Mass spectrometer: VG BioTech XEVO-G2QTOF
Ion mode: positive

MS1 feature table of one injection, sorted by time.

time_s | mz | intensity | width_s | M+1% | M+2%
502 | 233.191 | 3.5e2 | 5 | - | -
502 | 286.123 | 1.8e2 | 5 | - | -
503 | 443.317 | 2.9e2 | 3 | - | -
503 | 677.377 | 2.6e2 | 5 | 19 | -
504 | 243.210 | 4.8e2 | 4 | - | -
504 | 705.335 | 4.1e2 | 4 | 47 | -
504 | 515.321 | 3.4e2 | 3 | - | -
504 | 224.164 | 3.1e2 | 3 | - | -
504 | 706.330 | 2.8e2 | 5 | - | -
504 | 571.244 | 2.0e2 | 5 | - | -
504 | 504.298 | 1.7e2 | 2 | - | -
504 | 350.179 | 3.3e2 | 5 | 68 | -
504 | 449.230 | 2.4e2 | 4 | - | -
504 | 358.171 | 2.0e2 | 4 | - | -
505 | 350.172 | 4.4e2 | 4 | - | -
505 | 977.372 | 3.4e2 | 4 | - | -
505 | 367.645 | 3.1e2 | 4 | - | -
505 | 358.162 | 2.5e2 | 4 | - | -
505 | 269.174 | 2.4e2 | 3 | - | -
505 | 265.160 | 2.3e2 | 4 | - | -
505 | 267.178 | 1.6e2 | 3 | - | -
505 | 369.146 | 1.5e2 | 4 | - | -
505 | 366.154 | 1.4e2 | 4 | - | -
505 | 279.233 | 3.9e2 | 4 | - | -
505 | 130.007 | 3.2e2 | 3 | - | -
505 | 516.330 | 2.9e2 | 4 | 29 | -
505 | 488.298 | 2.4e2 | 4 | - | -
505 | 283.166 | 2.2e2 | 9 | - | -
505 | 350.667 | 2.0e2 | 3 | - | -
505 | 149.930 | 1.6e2 | 7 | - | -
506 | 147.932 | 1.4e2 | 7 | - | -
506 | 335.193 | 1.4e2 | 5 | - | -
506 | 516.342 | 1.4e2 | 5 | - | -
506 | 659.372 | 3.1e2 | 1 | - | -
506 | 716.343 | 3.1e2 | 6 | - | -
506 | 251.197 | 1.4e2 | 4 | - | -
506 | 190.955 | 1.4e2 | 4 | - | -
506 | 158.000 | 2.2e2 | 1 | - | -
506 | 695.403 | 1.8e2 | 6 | - | -
507 | 532.317 | 1.9e2 | 6 | - | -
